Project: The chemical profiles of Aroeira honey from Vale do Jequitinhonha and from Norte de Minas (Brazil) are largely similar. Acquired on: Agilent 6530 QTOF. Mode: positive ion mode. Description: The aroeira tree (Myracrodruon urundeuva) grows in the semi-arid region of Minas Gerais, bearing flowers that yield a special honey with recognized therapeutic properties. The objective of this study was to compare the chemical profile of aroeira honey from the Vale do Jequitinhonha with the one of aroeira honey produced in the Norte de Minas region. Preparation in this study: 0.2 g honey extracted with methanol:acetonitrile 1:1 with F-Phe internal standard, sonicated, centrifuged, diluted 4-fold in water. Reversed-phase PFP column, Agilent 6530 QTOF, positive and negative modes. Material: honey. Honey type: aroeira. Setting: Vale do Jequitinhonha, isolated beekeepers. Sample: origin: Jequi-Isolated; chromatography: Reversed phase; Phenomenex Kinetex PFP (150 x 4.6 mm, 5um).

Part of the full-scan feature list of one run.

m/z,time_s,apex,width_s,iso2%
109.065,532,3.1e4,5,-
249.008,533,1.4e4,6,-
187.037,533,8.9e3,5,16
227.030,533,7.5e3,5,-
221.012,533,7.4e3,6,-
233.030,533,6.4e3,6,21
385.060,533,5.3e3,4,-
102.005,533,3.4e3,6,-
289.126,534,1.8e4,5,-
144.081,534,5.2e4,4,-
132.081,534,1.6e4,4,-
303.135,534,1.5e4,4,-
242.944,535,6.0e3,569,-
293.101,536,5.8e3,4,-
349.184,537,2.6e4,4,5
146.060,539,5.1e5,5,1
211.131,540,2.1e4,4,-
227.126,540,1.0e4,5,-
273.101,540,5.7e3,4,-
130.159,542,5.1e4,13,-
209.116,542,3.3e3,5,-
303.135,546,1.2e4,4,-
107.073,548,4.4e3,40,-
373.183,550,2.5e4,4,4
244.097,550,4.6e3,4,-
227.126,550,2.1e4,4,-
211.131,551,1.2e5,4,2
209.085,551,7.8e3,3,14
257.124,551,7.4e3,4,27
107.084,551,7.3e3,3,-
451.214,552,5.2e4,3,31
273.101,552,2.8e4,4,4
461.242,552,1.6e4,3,8
435.236,552,1.5e4,4,46
135.117,552,1.3e4,4,-
153.128,552,1.1e4,5,-
195.157,552,7.0e3,5,-
263.072,552,6.9e3,4,53
513.213,552,6.4e3,3,-
325.073,552,6.3e3,4,-
190.112,552,6.1e3,3,-
445.265,552,4.8e3,4,23
247.096,552,4.2e3,4,-
127.007,552,4.2e3,4,-
467.191,552,4.0e3,3,-
255.091,552,3.6e3,5,-
225.110,555,1.3e4,4,-
106.066,556,7.5e3,5,-
149.024,556,6.7e4,17,1
301.141,556,5.6e4,9,-
329.172,557,3.5e3,27,-
209.115,558,7.7e3,5,-
923.013,558,6.6e3,64,-
144.081,561,6.6e3,5,-
135.044,562,4.3e4,5,-
218.997,562,4.1e3,4,-
265.003,562,3.6e3,5,-
194.974,562,3.5e3,5,-
225.014,563,6.7e3,5,-
393.210,564,1.7e4,4,-
273.124,565,3.7e3,4,-
323.111,567,5.7e3,4,-
215.126,567,4.6e3,16,-
333.152,568,1.9e4,4,5
273.095,568,1.2e4,6,5
287.139,569,4.6e3,4,-
272.092,570,8.3e3,4,-
409.182,570,3.9e3,4,-
323.111,574,4.3e3,4,-
144.045,575,1.5e4,5,-
190.050,575,8.8e3,5,-
144.081,577,2.9e4,5,-
144.175,579,2.6e4,12,-
289.163,579,4.8e3,8,-
121.064,579,5.3e3,6,-
334.222,580,3.6e3,5,-
171.092,581,6.6e3,5,-
199.088,581,3.4e3,5,-
309.123,582,9.0e3,4,-
169.076,583,6.2e4,5,-
351.105,584,1.4e4,5,5
123.099,585,3.2e3,29,-
106.066,585,8.5e3,4,-
149.024,586,6.2e4,7,-
301.141,586,4.7e4,5,-
283.108,586,8.0e3,38,-
121.029,586,3.8e3,7,-
437.236,588,1.5e4,4,5
371.169,588,3.4e3,5,-
384.156,590,7.4e3,4,-
457.198,592,4.0e3,4,-
339.134,593,1.4e4,5,-
377.179,595,1.4e4,4,-
174.056,595,5.2e3,6,-
249.110,596,5.4e3,5,-
499.143,596,3.2e3,4,-
304.176,596,3.5e3,4,-
295.145,599,1.6e4,5,-
324.124,599,5.4e3,5,-
158.060,599,4.3e3,5,-
109.102,600,3.7e3,6,-
317.121,601,2.1e4,4,-
106.066,603,8.7e3,3,-
301.142,604,4.2e4,5,-
170.057,604,6.2e3,4,-
397.141,605,3.9e3,5,-
121.064,605,4.1e3,3,-
355.173,606,4.5e3,4,-
175.087,606,3.5e3,4,-
339.135,606,2.6e5,4,3
361.117,606,8.6e3,4,-
293.129,606,4.5e3,4,-
351.105,607,8.3e3,7,-
120.081,608,5.9e3,5,-
481.262,609,1.3e4,4,-
371.167,612,4.4e3,6,-
211.131,616,1.2e4,4,-
172.039,616,5.9e3,4,-
324.124,617,5.8e3,5,-
158.060,617,4.0e3,5,-
337.090,617,4.0e3,7,-
207.139,618,4.6e3,4,-
247.131,618,4.3e3,5,-
421.205,618,9.4e3,4,-
355.173,619,3.4e3,5,-
226.098,620,5.6e3,4,-
356.111,620,5.2e3,4,-
288.124,620,3.3e3,5,-
121.051,622,9.2e3,14,-
207.138,625,4.4e3,7,-
284.223,626,4.7e3,4,-
525.288,626,9.6e3,4,8
183.092,627,4.2e3,8,-
213.044,627,6.8e3,8,-
247.131,628,3.2e3,8,-
361.148,628,1.7e4,5,-
355.173,628,4.6e3,7,-
116.107,629,9.2e4,10,1
106.065,631,8.5e3,11,-
239.089,634,9.4e3,6,-
239.091,635,7.7e3,5,-
205.017,637,7.2e3,5,-
121.065,638,6.3e4,4,-
149.060,638,1.3e4,5,-
465.231,638,7.4e3,4,-
251.023,638,6.0e3,4,-
109.066,638,4.3e3,4,-
131.930,639,3.4e3,59,-
569.314,642,6.8e3,4,-
314.128,642,3.9e3,4,-
189.023,642,6.8e3,5,-
235.028,642,6.3e3,3,-
137.060,642,4.8e3,4,-
207.032,642,3.4e3,5,-
241.045,643,6.2e3,4,-
133.065,643,3.2e3,5,-
317.157,645,6.1e3,9,-
130.065,646,7.8e3,4,-
243.120,648,6.7e3,8,-
243.121,649,6.2e3,12,-
223.133,650,8.6e3,4,-
405.173,651,1.3e4,4,-
455.182,653,5.0e3,4,-
509.257,655,6.4e3,4,-
385.148,656,3.6e3,11,-
613.342,657,4.6e3,4,-
303.121,658,3.0e4,4,3
123.081,658,7.5e3,5,-
165.091,658,4.8e3,4,-
319.087,658,3.2e3,4,-
121.051,661,8.9e3,39,-
108.080,665,4.1e3,97,-
385.147,666,3.4e3,7,-
185.115,667,1.3e4,6,-
273.168,669,1.1e4,9,-
449.200,670,9.4e3,4,7
353.158,670,1.1e4,8,-
553.283,670,4.9e3,4,-
369.132,670,4.3e3,5,-
293.130,670,3.7e3,7,-
501.187,671,4.7e3,5,9
349.100,676,5.0e3,47,-
355.173,679,1.6e4,5,4
149.024,681,8.4e4,4,2
301.142,681,8.3e4,5,3
122.097,681,4.3e4,127,-
922.011,681,3.5e4,4,3
106.066,681,1.4e4,3,-
297.240,681,4.3e3,6,-
391.285,681,3.5e3,49,-
329.173,681,5.7e3,7,-
455.182,681,5.2e3,5,-
121.029,682,3.7e3,4,-
315.157,682,3.7e3,7,-
393.298,683,4.7e3,10,-
230.067,683,8.1e3,5,-
371.166,683,5.0e3,7,-
121.065,684,9.8e4,4,-
205.017,684,4.1e4,4,-
371.081,684,3.4e4,4,4
413.267,684,1.4e4,10,-
251.023,684,1.3e4,5,-
355.103,684,1.1e4,3,28
211.034,684,5.5e3,4,-
393.062,684,4.9e3,4,-
248.078,684,4.9e3,4,-
302.995,684,4.6e3,5,-
246.043,684,3.9e3,3,-
262.017,684,3.7e3,5,-
235.045,684,5.0e3,4,24
130.065,685,3.2e3,4,-
493.226,685,6.4e3,5,-
218.212,688,5.1e3,4,-
118.065,689,1.6e5,4,-
146.060,689,7.1e4,4,-
281.175,689,1.8e4,5,-
117.057,689,1.2e4,4,-
118.920,691,3.6e3,7,-
384.203,692,4.0e3,4,-
267.120,692,3.5e3,8,-
267.121,692,3.4e3,4,-
314.139,693,8.5e3,4,-
414.270,693,3.8e3,46,-
268.130,693,3.4e3,4,-
415.164,694,4.6e4,4,5
227.059,694,4.5e4,5,-
399.186,694,2.5e4,4,23
211.091,694,2.0e4,5,-
233.076,694,1.9e4,4,-
125.096,694,1.7e4,5,-
139.007,694,1.2e4,5,-
209.049,694,1.1e4,5,-
437.145,694,8.1e3,4,13
421.171,694,4.8e3,4,-
431.137,694,4.7e3,4,-
625.248,694,4.5e3,3,-
255.058,694,4.1e3,5,-
249.042,694,3.3e3,8,-
185.117,694,3.2e3,7,-
243.032,694,7.8e3,5,-
225.021,694,6.8e3,5,-
193.071,694,4.5e3,5,29
603.271,694,3.3e3,3,-
301.141,695,6.8e4,6,-
315.157,695,3.3e3,4,-
118.920,699,3.4e3,28,-
109.101,699,5.5e3,5,-
211.066,700,9.2e3,4,-
537.253,700,5.4e3,4,-
277.135,701,3.2e3,5,-
130.123,702,2.1e4,5,-
406.218,702,3.3e3,5,-
293.130,704,5.8e3,5,-
107.073,705,1.2e4,113,-
393.116,706,4.7e3,4,-
121.051,706,7.8e3,28,-
191.002,707,2.8e4,4,-
135.044,707,2.4e4,4,-
343.049,707,5.5e3,3,-
153.055,707,3.8e3,5,-
216.050,707,3.9e3,4,-
283.086,708,4.2e3,5,-
267.120,708,1.8e4,4,-
291.195,708,3.7e3,9,-
209.117,709,3.2e3,6,-
191.106,709,3.2e3,5,-
109.066,711,7.4e3,7,-
345.152,711,1.6e4,5,-
137.059,711,5.7e3,4,-
581.278,712,3.6e3,5,-
253.141,713,3.6e3,6,-
347.084,714,7.5e3,55,-
148.112,714,5.6e3,84,-
375.199,715,7.3e3,11,-
323.139,717,2.1e4,4,-
277.134,717,4.6e3,4,-
178.086,717,4.4e3,4,-
277.136,718,3.4e3,6,-
132.081,718,3.6e3,4,-
335.137,719,4.0e3,5,-
123.099,719,4.9e3,106,-
333.105,720,8.4e4,54,6
367.066,721,4.6e3,29,-
158.154,721,3.8e3,29,-
347.120,721,8.9e3,37,-
351.095,721,6.7e3,42,-
279.158,724,1.5e4,5,-
308.089,725,3.0e4,5,6
185.115,726,3.8e3,5,-
267.062,726,2.3e4,4,-
125.986,727,1.5e4,6,-
141.957,727,1.5e4,4,-
110.008,727,1.2e4,7,-
211.093,727,8.0e3,3,-
203.052,727,7.6e3,12,-
151.035,727,3.5e3,6,-
172.976,728,6.7e3,7,-
128.950,729,8.6e3,2,-
